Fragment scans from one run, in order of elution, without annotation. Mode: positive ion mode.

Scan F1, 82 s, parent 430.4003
(59.0634 : 18)
(88.1096 : 1)
(88.1138 : 3)
(102.1283 : 4)
(133.0610 : 2)
(169.0911 : 2)
(184.0715 : 1)
(185.0946 : 1)
(255.1860 : 1)
(311.2885 : 2)
(341.0211 : 3)
(370.1274 : 2)
(371.3082 : 1)
(394.3090 : 3)
(395.3256 : 1)
(395.3579 : 3)
(413.2273 : 1)
(413.2617 : 4)
(430.3954 : 100)

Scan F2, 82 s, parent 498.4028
(57.0690 : 1)
(89.0603 : 3)
(133.0846 : 5)
(177.1105 : 2)
(184.0744 : 8)
(185.0753 : 3)
(186.0762 : 3)
(221.1439 : 1)
(239.1446 : 1)
(243.2286 : 1)
(283.1801 : 2)
(327.2036 : 15)
(344.9359 : 1)
(372.9684 : 1)
(378.1157 : 1)
(438.1786 : 1)
(480.2780 : 1)
(480.3412 : 1)
(481.3712 : 12)
(498.3998 : 100)

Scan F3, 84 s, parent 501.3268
(59.0619 : 2)
(122.0701 : 25)
(126.0364 : 2)
(380.2619 : 25)
(393.2982 : 1)
(419.1823 : 1)
(442.2182 : 1)
(501.3259 : 100)

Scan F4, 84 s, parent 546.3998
(89.0587 : 1)
(104.1053 : 1)
(121.0643 : 1)
(133.0864 : 2)
(165.0919 : 1)
(177.1122 : 2)
(184.0729 : 15)
(209.1161 : 1)
(247.2052 : 2)
(273.2261 : 1)
(279.1559 : 1)
(289.2526 : 1)
(291.2347 : 4)
(335.2551 : 2)
(359.2041 : 1)
(403.2334 : 4)
(423.3142 : 1)
(441.3089 : 1)
(485.3449 : 1)
(487.2209 : 1)
(527.6761 : 1)
(528.3449 : 2)
(529.3761 : 24)
(529.4179 : 1)
(546.3947 : 100)

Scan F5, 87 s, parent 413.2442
(59.0618 : 100)
(119.0837 : 12)
(123.1188 : 4)
(129.0504 : 4)
(133.0645 : 39)
(135.0016 : 7)
(135.0766 : 7)
(203.1034 : 8)
(251.1809 : 24)
(252.1834 : 24)
(271.1534 : 19)
(279.1176 : 22)
(301.1382 : 46)
(312.2124 : 13)
(353.0400 : 11)
(395.2968 : 36)
(396.3573 : 15)

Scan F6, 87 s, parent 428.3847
(59.0618 : 22)
(88.1118 : 1)
(119.0868 : 1)
(133.0677 : 1)
(241.9697 : 1)
(267.1628 : 39)
(285.1725 : 1)
(300.2611 : 1)
(308.1928 : 2)
(327.1833 : 15)
(327.2222 : 2)
(356.3307 : 1)
(368.0255 : 2)
(368.1922 : 2)
(368.2268 : 4)
(370.3131 : 1)
(392.3059 : 2)
(410.2842 : 1)
(411.2227 : 4)
(411.2754 : 1)
(428.3834 : 100)

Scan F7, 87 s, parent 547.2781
(59.0629 : 6)
(89.0562 : 1)
(119.0845 : 6)
(121.0618 : 1)
(124.9978 : 2)
(133.0641 : 1)
(134.0917 : 2)
(165.0848 : 1)
(166.0907 : 1)
(177.1080 : 1)
(177.1143 : 1)
(184.0732 : 36)
(185.0755 : 7)
(209.1184 : 2)
(221.1408 : 1)
(247.2161 : 3)
(248.2162 : 1)
(269.2101 : 2)
(291.2264 : 3)
(292.2253 : 2)
(292.2432 : 3)
(336.2710 : 1)
(402.9202 : 1)
(403.2213 : 1)
(403.2378 : 2)
(404.2426 : 4)
(413.1897 : 3)
(427.1444 : 1)
(442.3184 : 1)
(529.3671 : 1)
(530.3737 : 23)
(547.2785 : 100)

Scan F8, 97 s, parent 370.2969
(57.0695 : 2)
(71.0876 : 4)
(85.0999 : 2)
(89.0585 : 5)
(93.0686 : 3)
(119.0831 : 2)
(121.0637 : 13)
(133.0626 : 3)
(133.0860 : 3)
(139.0763 : 3)
(141.0733 : 2)
(142.0758 : 15)
(157.1000 : 44)
(165.0903 : 21)
(173.1246 : 3)
(203.1064 : 6)
(203.1429 : 12)
(209.1172 : 4)
(227.1257 : 100)
(291.2438 : 2)
(317.2816 : 3)
(324.3213 : 3)
(325.1562 : 3)
(329.1737 : 22)
(335.2905 : 13)
(352.2670 : 3)
(352.3154 : 9)
(353.2689 : 31)
(370.2938 : 84)

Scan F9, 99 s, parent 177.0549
(59.0487 : 12)
(59.0644 : 8)
(79.0569 : 9)
(91.0624 : 15)
(98.9748 : 64)
(100.9974 : 10)
(118.0938 : 11)
(119.0259 : 6)
(119.0924 : 43)
(121.0264 : 17)
(133.0770 : 24)
(149.0206 : 100)
(149.0305 : 31)
(158.9980 : 26)
(160.1003 : 6)

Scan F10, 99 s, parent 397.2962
(59.0626 : 2)
(88.1081 : 3)
(107.0854 : 6)
(111.0426 : 3)
(119.0872 : 15)
(120.9616 : 1)
(133.0691 : 22)
(135.0789 : 15)
(149.0246 : 10)
(157.0964 : 5)
(173.1053 : 5)
(207.1011 : 8)
(256.9574 : 2)
(263.1234 : 34)
(267.2845 : 11)
(271.1554 : 19)
(277.2015 : 55)
(278.2054 : 27)
(284.9817 : 2)
(295.1810 : 7)
(315.1693 : 25)
(315.1898 : 7)
(337.2086 : 5)
(337.2206 : 10)
(337.2555 : 17)
(359.3517 : 13)
(362.2484 : 28)
(379.3173 : 41)
(397.3017 : 100)

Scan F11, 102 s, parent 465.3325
(59.0627 : 29)
(209.0675 : 1)
(235.1480 : 1)
(293.1855 : 4)
(301.1367 : 1)
(315.1532 : 5)
(405.1658 : 14)
(405.2216 : 2)
(405.2657 : 1)
(407.2585 : 2)
(448.3713 : 1)
(465.3337 : 100)

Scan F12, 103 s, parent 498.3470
(59.0625 : 1)
(86.0945 : 1)
(104.1082 : 3)
(106.1090 : 1)
(165.0866 : 1)
(167.9780 : 1)
(184.0734 : 11)
(185.0736 : 3)
(186.0769 : 2)
(302.3147 : 1)
(315.2844 : 1)
(372.9681 : 2)
(372.9869 : 1)
(376.1912 : 1)
(385.0105 : 1)
(437.2020 : 4)
(438.2674 : 2)
(480.3330 : 11)
(481.2482 : 2)
(481.2853 : 1)
(481.3862 : 2)
(498.3431 : 100)

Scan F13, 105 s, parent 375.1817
(59.0603 : 2)
(239.1443 : 5)
(240.1573 : 2)
(252.1627 : 8)
(253.1610 : 10)
(256.9829 : 3)
(293.1787 : 74)
(315.1754 : 25)
(334.1933 : 20)
(359.2381 : 8)
(360.2321 : 11)
(375.1843 : 100)

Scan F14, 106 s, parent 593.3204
(59.0604 : 19)
(119.0866 : 17)
(133.0603 : 6)
(226.1797 : 5)
(301.1478 : 9)
(315.1732 : 100)
(317.1135 : 80)
(414.2209 : 17)
(472.1668 : 7)
(533.1517 : 16)
(533.1761 : 49)
(533.2146 : 16)
(533.2381 : 6)
(533.3457 : 4)
(548.2914 : 16)

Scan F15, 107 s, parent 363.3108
(59.0639 : 13)
(71.0894 : 3)
(89.0617 : 20)
(133.0864 : 28)
(149.0200 : 5)
(151.0998 : 7)
(152.0578 : 3)
(195.1254 : 100)
(198.9673 : 11)
(215.1065 : 8)
(242.9975 : 10)
(251.0479 : 49)
(280.0997 : 2)
(280.1883 : 4)
(281.1649 : 4)
(281.1826 : 7)
(285.1740 : 9)
(287.2383 : 2)
(296.2264 : 9)
(303.1533 : 5)
(303.1643 : 7)
(318.2725 : 14)
(321.2203 : 7)
(327.2269 : 10)
(328.2656 : 7)
(345.2711 : 15)
(346.2717 : 7)
(346.3078 : 2)

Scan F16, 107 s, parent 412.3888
(59.0628 : 39)
(83.0865 : 2)
(88.1109 : 2)
(171.1695 : 2)
(203.1268 : 3)
(214.1904 : 3)
(293.1804 : 35)
(352.2166 : 13)
(352.2362 : 10)
(353.2116 : 4)
(377.2856 : 4)
(395.2466 : 1)
(412.3915 : 100)

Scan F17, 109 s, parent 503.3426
(59.0644 : 1)
(81.0435 : 1)
(120.9594 : 1)
(122.0712 : 20)
(126.0347 : 1)
(340.2851 : 1)
(382.2779 : 17)
(406.3606 : 1)
(415.1291 : 1)
(423.3816 : 1)
(442.2411 : 2)
(442.2634 : 1)
(444.2692 : 2)
(459.1769 : 1)
(460.2523 : 7)
(460.2894 : 1)
(486.2867 : 1)
(486.3645 : 1)
(501.7517 : 1)
(503.3355 : 100)

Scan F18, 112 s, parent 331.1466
(91.0548 : 4)
(92.0584 : 2)
(98.9873 : 4)
(149.0233 : 8)
(150.0258 : 3)
(205.1016 : 7)
(206.0837 : 2)
(219.1154 : 4)
(220.1239 : 69)
(223.1448 : 6)
(235.1469 : 100)
(237.1574 : 3)
(254.9891 : 2)
(313.1363 : 8)
(314.1483 : 11)
(331.1476 : 21)

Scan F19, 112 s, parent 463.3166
(59.0629 : 9)
(73.0509 : 1)
(147.0645 : 2)
(301.1400 : 11)
(325.9884 : 2)
(341.0197 : 1)
(342.0076 : 3)
(342.0222 : 9)
(343.1695 : 1)
(343.1902 : 12)
(343.2184 : 1)
(344.1889 : 5)
(381.1609 : 2)
(383.3022 : 4)
(403.1547 : 4)
(403.2209 : 2)
(403.2407 : 3)
(405.2228 : 1)
(428.2961 : 2)
(428.3662 : 2)
(430.0872 : 12)
(445.3376 : 3)
(446.1117 : 13)
(446.1348 : 3)
(446.3813 : 3)
(463.3105 : 100)

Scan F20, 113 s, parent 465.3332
(59.0626 : 24)
(119.0829 : 5)
(131.0863 : 2)
(143.0910 : 1)
(167.0599 : 1)
(197.0714 : 5)
(209.1297 : 2)
(219.1098 : 1)
(220.1250 : 12)
(223.1518 : 6)
(225.0630 : 2)
(235.1463 : 54)
(237.1638 : 12)
(281.1082 : 5)
(299.1210 : 2)
(313.1375 : 3)
(331.1470 : 26)
(465.3305 : 100)

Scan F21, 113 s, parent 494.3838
(88.0781 : 4)
(88.1125 : 100)
(124.9992 : 7)
(133.0811 : 8)
(163.1128 : 9)
(179.1491 : 4)
(181.0204 : 10)
(184.0658 : 4)
(339.2874 : 14)
(351.1548 : 9)
(353.3123 : 6)
(435.2805 : 28)
(438.1948 : 10)
(441.3130 : 13)
(441.3575 : 6)
(444.1997 : 6)
(450.3487 : 13)
(452.1770 : 10)
(459.3520 : 13)
(476.2184 : 24)
(476.2335 : 8)
(476.2712 : 10)
(477.2792 : 54)
(477.3212 : 13)
(492.8162 : 13)

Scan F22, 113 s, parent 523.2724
(59.0630 : 12)
(86.0965 : 1)
(104.1078 : 2)
(105.1114 : 2)
(124.9972 : 1)
(184.0718 : 14)
(185.0769 : 3)
(258.1087 : 1)
(443.3036 : 1)
(443.3229 : 1)
(465.4068 : 1)
(505.2228 : 1)
(505.3419 : 7)
(521.6276 : 2)
(523.2672 : 100)

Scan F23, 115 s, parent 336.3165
(81.0713 : 2)
(89.0599 : 18)
(95.0852 : 3)
(121.0987 : 2)
(133.0858 : 7)
(147.1155 : 2)
(151.0961 : 80)
(161.1329 : 2)
(163.1477 : 2)
(221.2261 : 2)
(235.2430 : 2)
(301.2894 : 10)
(319.2850 : 85)
(336.3196 : 100)

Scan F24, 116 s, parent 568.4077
(184.0726 : 11)
(492.3419 : 5)
(510.3561 : 100)
(568.4093 : 21)

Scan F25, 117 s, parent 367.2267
(59.0630 : 3)
(88.1118 : 100)
(89.1153 : 35)
(149.0251 : 3)
(183.1092 : 3)
(223.1145 : 3)
(280.1051 : 3)
(280.1694 : 3)
(283.1820 : 3)
(293.1781 : 6)
(322.3077 : 15)
(325.2086 : 3)
(332.1635 : 3)
(349.3089 : 7)

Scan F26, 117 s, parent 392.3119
(57.0695 : 4)
(136.0692 : 5)
(149.0215 : 100)
(150.0243 : 48)
(167.0316 : 5)
(168.0298 : 4)
(205.0837 : 6)
(207.1643 : 9)
(225.0936 : 4)
(234.1724 : 7)
(250.1779 : 8)
(262.1774 : 72)
(276.1938 : 25)
(279.1575 : 12)
(280.1606 : 12)
(296.9113 : 5)
(309.1637 : 5)
(332.1846 : 14)
(374.3059 : 26)
(375.2193 : 4)
(375.2439 : 4)

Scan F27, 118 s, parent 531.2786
(119.0855 : 5)
(122.0711 : 84)
(123.0740 : 24)
(126.0395 : 3)
(128.0329 : 4)
(409.2940 : 26)
(410.2913 : 100)
(531.2789 : 14)

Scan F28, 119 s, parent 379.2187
(100.1120 : 2)
(101.1073 : 3)
(204.0847 : 3)
(232.0760 : 21)
(250.0837 : 25)
(258.9403 : 6)
(319.1928 : 100)
(323.2251 : 2)
(362.2113 : 5)

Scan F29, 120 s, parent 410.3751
(59.0614 : 25)
(88.1121 : 1)
(132.0977 : 1)
(132.1376 : 3)
(149.0241 : 1)
(195.1233 : 1)
(281.1715 : 1)
(316.3198 : 1)
(326.1613 : 2)
(327.1575 : 1)
(351.2440 : 1)
(369.1704 : 1)
(375.2481 : 1)
(375.2714 : 1)
(410.3763 : 100)

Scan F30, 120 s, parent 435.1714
(59.0594 : 2)
(59.0661 : 1)
(82.9872 : 1)
(117.0115 : 4)
(117.0255 : 1)
(129.0081 : 2)
(147.0245 : 6)
(157.0794 : 2)
(165.0278 : 7)
(183.0389 : 11)
(183.0549 : 8)
(184.0755 : 2)
(229.0011 : 31)
(315.2287 : 6)
(334.1724 : 9)
(352.1700 : 2)
(352.1906 : 6)
(353.1806 : 1)
(374.9365 : 2)
(375.1825 : 3)
(379.1117 : 13)
(382.3174 : 1)
(383.3378 : 6)
(400.3263 : 3)
(417.1569 : 7)
(435.1652 : 100)

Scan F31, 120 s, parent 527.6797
(89.0592 : 18)
(90.0629 : 3)
(133.0856 : 30)
(134.0869 : 9)
(177.1120 : 13)
(178.1142 : 5)
(221.1397 : 3)
(239.1426 : 2)
(283.1754 : 4)
(284.1862 : 2)
(327.2011 : 75)
(328.2048 : 100)
(510.4103 : 40)
(525.7629 : 3)

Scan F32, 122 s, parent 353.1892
(55.0552 : 1)
(57.0723 : 1)
(67.0583 : 1)
(69.0718 : 1)
(81.0695 : 2)
(82.0751 : 1)
(83.0501 : 6)
(83.0853 : 1)
(95.0853 : 1)
(96.0869 : 1)
(109.1027 : 1)
(121.1015 : 1)
(124.1213 : 1)
(127.0846 : 1)
(135.1143 : 1)
(141.1231 : 2)
(147.0787 : 2)
(147.1171 : 3)
(150.1313 : 1)
(159.0219 : 3)
(163.1517 : 1)
(207.1671 : 1)
(209.0760 : 1)
(210.1856 : 1)
(211.0439 : 1)
(211.0582 : 1)
(300.2802 : 1)
(301.2953 : 1)
(308.2979 : 2)
(318.2916 : 3)
(319.3004 : 7)
(335.2476 : 1)
(335.2979 : 2)
(335.3217 : 1)
(336.3020 : 35)
(353.1857 : 100)

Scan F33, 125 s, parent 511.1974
(104.1074 : 15)
(105.1136 : 3)
(124.9999 : 6)
(184.0720 : 83)
(185.0761 : 18)
(327.2906 : 3)
(328.2892 : 4)
(455.1385 : 29)
(493.3460 : 47)
(494.2504 : 4)
(511.1969 : 100)

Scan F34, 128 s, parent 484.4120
(89.0603 : 3)
(90.0605 : 1)
(133.0855 : 5)
(133.1017 : 1)
(134.0900 : 2)
(135.0900 : 2)
(177.1104 : 2)
(178.1149 : 2)
(179.1217 : 1)
(241.1525 : 2)
(283.0566 : 1)
(283.1741 : 9)
(284.1768 : 17)
(285.1774 : 17)
(465.9184 : 1)
(467.3865 : 13)
(482.8974 : 1)
(484.4069 : 100)

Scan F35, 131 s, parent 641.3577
(59.0631 : 1)
(110.0665 : 1)
(111.0919 : 44)
(531.2683 : 2)
(581.2418 : 3)
(639.3214 : 5)
(641.3566 : 100)

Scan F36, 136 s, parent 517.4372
(59.0623 : 20)
(122.0707 : 4)
(295.1916 : 2)
(353.2413 : 1)
(375.2957 : 1)
(396.2943 : 6)
(397.1820 : 3)
(397.2034 : 1)
(397.2833 : 1)
(405.1332 : 1)
(434.2439 : 1)
(437.2154 : 1)
(457.1639 : 1)
(457.1766 : 3)
(457.1983 : 1)
(457.2138 : 2)
(457.2559 : 2)
(457.3139 : 2)
(458.2704 : 1)
(458.2869 : 1)
(459.2042 : 1)
(461.2018 : 2)
(473.2397 : 1)
(476.1703 : 1)
(482.3485 : 1)
(482.3696 : 1)
(508.3008 : 1)
(515.7742 : 1)
(517.4357 : 100)

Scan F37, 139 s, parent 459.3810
(59.0616 : 4)
(121.0988 : 5)
(149.1298 : 5)
(163.1474 : 5)
(203.0685 : 6)
(203.1090 : 5)
(205.9868 : 8)
(257.2150 : 5)
(271.2393 : 5)
(279.2153 : 100)
(280.2166 : 6)
(295.1932 : 6)
(297.2053 : 8)
(298.2046 : 11)
(299.1977 : 6)
(301.1515 : 14)
(301.2076 : 15)
(321.2272 : 5)
(339.2382 : 69)
(339.2732 : 23)
(341.2719 : 7)
(342.3762 : 6)
(358.2698 : 5)
(377.2632 : 25)
(399.1909 : 6)
(399.2582 : 15)
(399.3016 : 64)
(400.2647 : 29)
(401.3341 : 4)
(417.3121 : 5)
(423.3398 : 11)
(423.3610 : 24)
(424.3331 : 6)
(441.3737 : 27)
(442.3227 : 11)
(459.3836 : 54)

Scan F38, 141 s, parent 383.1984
(59.0646 : 1)
(81.0719 : 4)
(83.0500 : 2)
(95.0869 : 1)
(109.1019 : 1)
(119.0855 : 14)
(135.0242 : 2)
(147.0788 : 2)
(147.1194 : 2)
(157.1009 : 1)
(159.0267 : 1)
(211.0551 : 3)
(253.1881 : 1)
(281.1298 : 2)
(300.1752 : 2)
(301.1390 : 46)
(301.2062 : 14)
(323.1689 : 1)
(323.2323 : 1)
(324.1909 : 2)
(325.2401 : 1)
(365.3182 : 7)
(383.2023 : 100)

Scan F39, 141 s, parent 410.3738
(59.0624 : 27)
(132.1373 : 5)
(193.1564 : 2)
(267.1192 : 1)
(322.2981 : 4)
(322.3283 : 3)
(349.2021 : 1)
(350.2222 : 2)
(351.2068 : 1)
(357.2741 : 5)
(369.2364 : 5)
(393.2675 : 1)
(393.3795 : 4)
(393.3949 : 2)
(410.3764 : 100)

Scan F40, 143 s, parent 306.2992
(57.0719 : 3)
(71.0882 : 2)
(89.0607 : 37)
(107.0710 : 100)
(219.1782 : 5)
(229.1380 : 2)
(271.1878 : 6)
(276.2793 : 8)
(289.2736 : 94)
(306.3006 : 41)

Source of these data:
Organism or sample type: Homo sapiens
Dose: 200 µM oleate for 24 h
Strain: HuH-7_Lok
Material: HuH-7_Lok liver cell line cells
Medium: delipidated serum DMEM
Genotype: TM6SF2 knockdown (shRNA)
Treatment: BSA-oleate
Title: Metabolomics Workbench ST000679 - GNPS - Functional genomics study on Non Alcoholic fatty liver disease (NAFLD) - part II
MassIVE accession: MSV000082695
